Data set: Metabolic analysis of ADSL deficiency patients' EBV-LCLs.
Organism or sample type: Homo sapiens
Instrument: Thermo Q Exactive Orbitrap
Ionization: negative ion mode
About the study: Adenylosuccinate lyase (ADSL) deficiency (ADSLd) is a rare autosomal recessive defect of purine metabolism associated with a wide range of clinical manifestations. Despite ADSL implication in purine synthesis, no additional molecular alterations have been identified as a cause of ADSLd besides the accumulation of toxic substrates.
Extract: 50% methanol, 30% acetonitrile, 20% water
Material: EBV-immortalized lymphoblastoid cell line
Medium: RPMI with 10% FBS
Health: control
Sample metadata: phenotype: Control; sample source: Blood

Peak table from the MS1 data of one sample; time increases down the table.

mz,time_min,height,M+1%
281.091,6.53,8.7e4,-
334.992,6.53,7.6e4,-
295.106,6.53,5.2e4,-
254.044,6.53,5.1e4,-
258.056,6.55,1.7e5,-
98.975,6.55,1.7e5,-
118.952,6.55,1.7e5,-
125.900,6.55,8.1e4,-
176.843,6.55,7.0e4,-
298.047,6.55,6.8e4,-
231.087,6.55,6.5e4,-
190.072,6.55,5.9e4,-
271.119,6.55,5.7e4,-
135.895,6.57,4.7e5,-
256.060,6.57,4.3e5,-
75.009,6.57,2.6e5,-
96.977,6.57,2.4e5,-
114.060,6.57,1.6e5,17
114.053,6.57,1.4e5,-
219.167,6.57,8.7e4,-
132.921,6.57,7.7e4,-
386.183,6.57,6.8e4,-
138.890,6.57,6.1e4,-
286.772,6.57,5.4e4,-
417.180,6.59,3.3e5,25
134.897,6.59,1.3e5,-
386.716,6.59,1.2e5,-
316.981,6.59,9.6e4,-
226.049,6.59,9.5e4,-
153.869,6.59,8.1e4,-
220.083,6.59,7.9e4,-
244.119,6.59,7.6e4,-
207.088,6.59,7.3e4,-
191.020,6.59,6.4e4,-
419.934,6.59,5.5e4,-
240.065,6.61,2.3e5,-
176.826,6.61,2.1e5,-
194.997,6.61,9.5e4,-
270.075,6.61,8.9e4,-
261.055,6.61,8.6e4,-
174.829,6.63,6.1e5,-
266.804,6.63,2.7e5,-
347.138,6.63,7.6e4,-
216.088,6.63,6.0e4,-
150.033,6.63,5.7e4,-
373.142,6.63,5.0e4,-
270.798,6.65,3.5e5,-
152.872,6.65,3.3e5,-
142.051,6.65,2.8e5,-
138.860,6.65,2.6e5,-
154.869,6.65,2.1e5,-
98.974,6.65,1.7e5,-
147.030,6.65,1.4e5,-
119.947,6.65,9.5e4,-
96.965,6.65,8.7e4,-
189.077,6.65,7.8e4,-
423.928,6.65,6.3e4,-
141.924,6.65,6.2e4,-
331.150,6.65,6.1e4,-
500.636,6.65,6.1e4,-
411.090,6.65,5.5e4,-
188.093,6.67,5.1e5,11
191.056,6.67,1.0e5,-
146.046,6.67,9.8e4,-
330.754,6.67,9.5e4,-
135.014,6.67,9.0e4,-
259.059,6.67,7.5e4,-
279.053,6.67,7.0e4,-
422.159,6.67,6.3e4,-
183.066,6.67,5.9e4,-
144.030,6.67,5.2e4,-
273.101,6.70,7.1e5,17
326.760,6.70,2.3e5,-
328.757,6.70,2.0e5,-
329.153,6.70,1.3e5,-
324.763,6.70,1.2e5,-
99.926,6.70,1.1e5,-
384.719,6.70,1.1e5,-
421.931,6.70,1.0e5,-
444.674,6.70,9.6e4,-
223.109,6.70,8.5e4,-
217.048,6.70,5.6e4,-
203.056,6.70,5.6e4,-
242.104,6.72,1.3e5,-
226.109,6.72,9.8e4,-
258.075,6.72,6.7e4,-
130.957,6.74,6.6e5,-
272.795,6.74,1.3e5,-
446.671,6.74,7.8e4,-
98.963,6.74,6.1e4,-
506.627,6.74,5.7e4,-
268.801,6.76,5.2e5,-
185.022,6.76,1.4e5,-
239.004,6.76,1.3e5,-
363.972,6.76,9.5e4,-
442.677,6.76,9.1e4,-
328.169,6.76,8.4e4,-
361.975,6.76,8.1e4,-
388.713,6.76,7.7e4,-
504.630,6.76,7.5e4,-
284.775,6.76,6.1e4,-
233.103,6.78,5.6e4,-
558.595,6.78,5.2e4,-
270.899,6.80,1.2e5,-
502.633,6.80,8.4e4,-
562.589,6.80,7.9e4,-
382.722,6.80,6.3e4,-
212.929,6.82,3.4e5,-
268.902,6.82,2.5e5,-
289.909,6.82,1.8e5,-
290.906,6.82,1.0e5,-
100.971,6.82,9.5e4,-
346.879,6.82,9.3e4,-
110.899,6.82,6.8e4,-
390.886,6.82,5.3e4,-
98.957,6.82,5.0e4,-
364.890,6.84,4.1e5,-
287.912,6.84,3.9e5,-
154.881,6.84,1.5e5,-
336.899,6.84,1.5e5,-
282.085,6.84,1.4e5,-
442.867,6.84,7.7e4,-
80.975,6.84,7.5e4,-
320.058,6.84,7.4e4,-
70.946,6.84,6.9e4,-
207.072,6.84,6.3e4,-
150.887,6.86,3.2e5,-
154.947,6.86,2.2e5,-
72.943,6.86,1.1e5,-
178.054,6.86,1.1e5,-
146.867,6.86,9.8e4,-
88.004,6.86,9.7e4,-
108.902,6.86,8.7e4,-
234.931,6.86,6.9e4,-
312.909,6.88,3.1e5,34
174.947,6.88,2.1e5,-
233.924,6.88,1.8e5,-
318.061,6.88,1.8e5,-
366.886,6.88,1.7e5,-
198.954,6.88,1.4e5,-
128.892,6.88,1.4e5,-
130.889,6.88,1.3e5,-
234.922,6.88,1.1e5,-
132.886,6.88,7.8e4,-
276.932,6.88,7.7e4,-
142.973,6.88,7.3e4,-
128.901,6.88,6.1e4,-
144.870,6.88,5.1e4,-
195.976,6.88,5.0e4,-
330.919,6.90,4.1e5,21
152.884,6.90,4.0e5,-
210.842,6.90,2.2e5,-
196.065,6.90,1.7e5,-
205.075,6.90,1.6e5,-
310.902,6.90,1.5e5,-
406.903,6.90,1.3e5,-
252.942,6.90,1.2e5,-
329.923,6.90,1.2e5,-
306.013,6.90,1.0e5,-
132.946,6.90,9.7e4,-
560.591,6.90,9.1e4,-
311.912,6.90,8.8e4,-
258.921,6.90,7.5e4,-
174.955,6.90,7.4e4,-
212.936,6.90,7.0e4,-
156.078,6.90,7.0e4,-
370.869,6.90,5.2e4,-
132.954,6.93,4.0e5,-
87.009,6.93,3.6e5,-
96.973,6.93,2.0e5,-
197.093,6.93,1.5e5,-
304.016,6.93,1.4e5,-
198.023,6.93,1.0e5,-
479.889,6.93,8.3e4,-
537.849,6.93,5.2e4,-
102.020,6.95,9.6e4,-
109.030,6.95,6.4e4,-
127.015,6.95,6.3e4,-
212.883,6.95,5.3e4,-
74.962,6.97,3.4e5,-
212.839,6.97,1.2e5,-
247.040,6.97,7.5e4,-
283.030,6.97,6.9e4,-
131.957,6.97,6.5e4,-
139.015,6.97,6.3e4,-
108.938,6.97,6.0e4,-
129.039,6.97,5.0e4,-
245.043,6.99,2.9e5,-
132.030,6.99,9.9e4,-
239.129,6.99,9.8e4,-
227.129,6.99,6.3e4,-
271.119,6.99,6.0e4,-
361.008,6.99,5.7e4,-
166.040,6.99,5.5e4,-
115.040,7.01,5.1e5,-
111.020,7.01,5.1e5,-
162.041,7.01,1.7e5,-
120.949,7.01,7.8e4,-
283.069,7.01,7.5e4,-
281.091,7.01,6.5e4,-
191.056,7.01,6.1e4,-
102.056,7.03,6.1e5,-
176.826,7.03,3.1e5,-
85.004,7.03,1.3e5,-
175.826,7.03,7.6e4,-
153.869,7.03,6.9e4,-
199.805,7.03,5.1e4,-
173.828,7.05,6.3e5,-
198.892,7.05,1.2e5,-
219.186,7.05,1.1e5,-
216.781,7.05,1.1e5,-
214.783,7.05,1.1e5,-
224.013,7.05,1.0e5,-
195.811,7.05,9.6e4,-
154.037,7.05,9.5e4,-
218.778,7.05,7.0e4,-
200.890,7.05,7.0e4,-
158.944,7.05,6.7e4,-
176.843,7.05,6.0e4,-
269.140,7.05,5.6e4,-
269.249,7.05,5.4e4,-
80.012,7.07,3.0e5,-
213.784,7.07,1.3e5,-
215.781,7.07,9.6e4,-
211.786,7.07,7.9e4,-
212.786,7.07,6.4e4,-
271.228,7.07,5.9e4,-
115.040,7.09,4.9e5,-
85.030,7.09,3.8e5,-
96.977,7.09,2.7e5,-
180.926,7.09,1.6e5,-
246.898,7.09,1.2e5,-
286.891,7.09,7.6e4,-
114.936,7.09,7.5e4,-
112.041,7.11,1.6e5,-
168.078,7.11,7.1e4,-
111.020,7.13,5.5e5,-
73.029,7.13,4.5e5,-
243.062,7.16,6.1e4,-
219.210,7.16,5.7e4,-
76.970,7.18,3.2e5,-
221.800,7.18,1.2e5,-
170.082,7.20,1.2e5,-
140.035,7.20,6.0e4,-
96.977,7.22,3.2e5,-
315.058,7.22,6.0e4,-
102.056,7.24,6.5e5,-
71.014,7.24,1.7e5,-
417.190,7.24,1.1e5,-
258.982,7.26,5.8e5,-
125.900,7.26,5.1e5,-
127.897,7.26,2.0e5,-
110.000,7.26,1.1e5,-
242.052,7.28,5.4e5,9
260.980,7.28,5.3e5,-
202.049,7.28,3.3e5,-
113.025,7.28,2.7e5,-
360.131,7.28,2.0e5,-
223.798,7.28,1.6e5,-
349.162,7.28,8.6e4,-
114.936,7.28,8.1e4,-
187.109,7.28,7.6e4,-
116.935,7.28,6.7e4,-
163.040,7.28,5.3e4,-
354.032,7.28,5.1e4,-
225.796,7.30,9.6e4,-
315.094,7.30,9.2e4,-
413.978,7.30,7.7e4,-
153.017,7.30,6.3e4,-
242.042,7.37,1.7e5,-
308.013,7.37,1.5e5,-
348.006,7.37,1.3e5,-
129.056,7.41,5.0e5,-
126.905,7.41,1.5e5,-
219.186,7.41,1.2e5,-
88.049,7.41,9.0e4,-
203.093,7.41,6.5e4,-
144.975,7.43,4.0e5,-
219.143,7.43,7.0e4,-
73.030,7.45,4.8e5,-
76.970,7.45,3.2e5,-
96.977,7.45,3.0e5,-
227.079,7.45,1.4e5,-
114.936,7.45,1.0e5,-
252.109,7.45,5.4e4,-
125.900,7.47,4.3e5,-
211.001,7.47,2.4e5,-
80.012,7.51,3.9e5,-
216.830,7.51,8.8e4,-
381.204,7.51,6.8e4,-
123.009,7.51,5.4e4,-
103.999,7.53,5.1e5,-
80.965,7.53,3.0e5,-
222.098,7.56,1.9e5,-
219.167,7.56,8.0e4,-
80.917,7.58,2.6e5,-
78.919,7.58,2.3e5,-
214.833,7.58,2.2e5,-
114.936,7.58,9.8e4,-
94.993,7.58,5.6e4,-
283.155,7.58,5.1e4,-
149.045,7.62,1.0e5,-
97.004,7.62,8.7e4,-
132.929,7.62,5.7e4,-
179.019,7.62,5.2e4,-
219.164,7.64,1.3e5,-
207.103,7.64,1.1e5,-
284.983,7.64,6.4e4,-
165.005,7.64,5.5e4,-
254.882,7.66,1.5e5,-
277.086,7.66,7.7e4,-
219.209,7.66,5.5e4,-
125.900,7.68,3.5e5,-
84.009,7.70,7.1e5,-
233.924,7.70,9.3e4,-
73.029,7.72,4.3e5,-
131.035,7.72,1.8e5,-
121.041,7.74,5.3e4,-
181.087,7.74,5.1e4,-
80.917,7.77,2.6e5,-
73.029,7.79,4.4e5,-
130.931,7.79,1.4e5,-
253.087,7.79,1.0e5,-
202.072,7.79,6.0e4,-
155.035,7.79,5.3e4,-
272.883,7.81,1.2e5,-
219.186,7.85,1.2e5,-
298.047,7.85,5.1e4,-
135.971,7.87,5.6e4,-
98.025,7.89,4.1e5,-
94.993,7.95,5.1e4,-
204.031,7.98,7.9e4,-
239.093,7.98,5.1e4,-
73.030,8.00,4.6e5,-
270.003,8.00,5.7e4,-
94.971,8.00,5.5e4,-
219.046,8.02,2.2e5,-
346.118,8.02,1.6e5,-
248.021,8.02,6.5e4,-
217.048,8.04,5.7e5,-
338.004,8.06,7.6e4,-
166.034,8.06,7.2e4,-
204.913,8.06,6.5e4,-
375.968,8.06,5.4e4,-
130.059,8.06,5.1e4,-
94.993,8.06,5.1e4,-
114.936,8.08,1.0e5,-
117.929,8.10,7.8e4,-
278.055,8.10,5.9e4,-
297.244,8.10,5.7e4,-
269.942,8.10,5.2e4,-
103.999,8.12,5.5e5,-
260.998,8.12,3.8e5,9
125.900,8.12,3.6e5,-
351.178,8.12,1.1e5,-
203.053,8.14,1.1e5,-
419.204,8.14,8.9e4,-
244.067,8.17,3.8e5,-
80.917,8.17,3.0e5,-
219.167,8.17,8.2e4,-
124.040,8.19,1.4e5,-
219.142,8.19,7.4e4,-
218.052,8.19,5.1e4,-
115.040,8.21,4.6e5,7
219.186,8.21,1.1e5,-
139.023,8.21,8.0e4,-
219.207,8.21,7.4e4,-
94.993,8.21,6.7e4,-
329.000,8.21,5.2e4,-
73.029,8.23,4.8e5,-
194.906,8.25,6.5e5,-
116.929,8.25,5.4e5,-
267.025,8.25,1.6e5,-
108.022,8.27,7.7e4,-
371.066,8.27,5.6e4,-
173.093,8.29,4.5e5,-
262.996,8.29,4.1e5,-
235.954,8.29,2.1e5,-
784.151,8.29,1.2e5,32
289.007,8.29,6.9e4,-
212.835,8.31,2.1e5,-
195.906,8.31,1.3e5,-
173.082,8.35,1.2e5,-
163.076,8.35,5.0e4,-
391.572,8.35,5.0e4,-
140.986,8.38,7.2e4,-
134.973,8.38,7.1e4,-
294.904,8.40,2.1e5,-
142.051,8.40,1.7e5,-
219.186,8.40,1.1e5,-
73.029,8.42,4.5e5,-
312.011,8.42,1.4e5,-
377.983,8.42,9.5e4,-
97.030,8.42,6.4e4,-
94.030,8.44,8.8e4,-
219.144,8.44,5.1e4,-
125.900,8.46,3.3e5,-
174.955,8.46,2.9e5,-
80.917,8.46,2.9e5,-
176.817,8.46,2.4e5,-
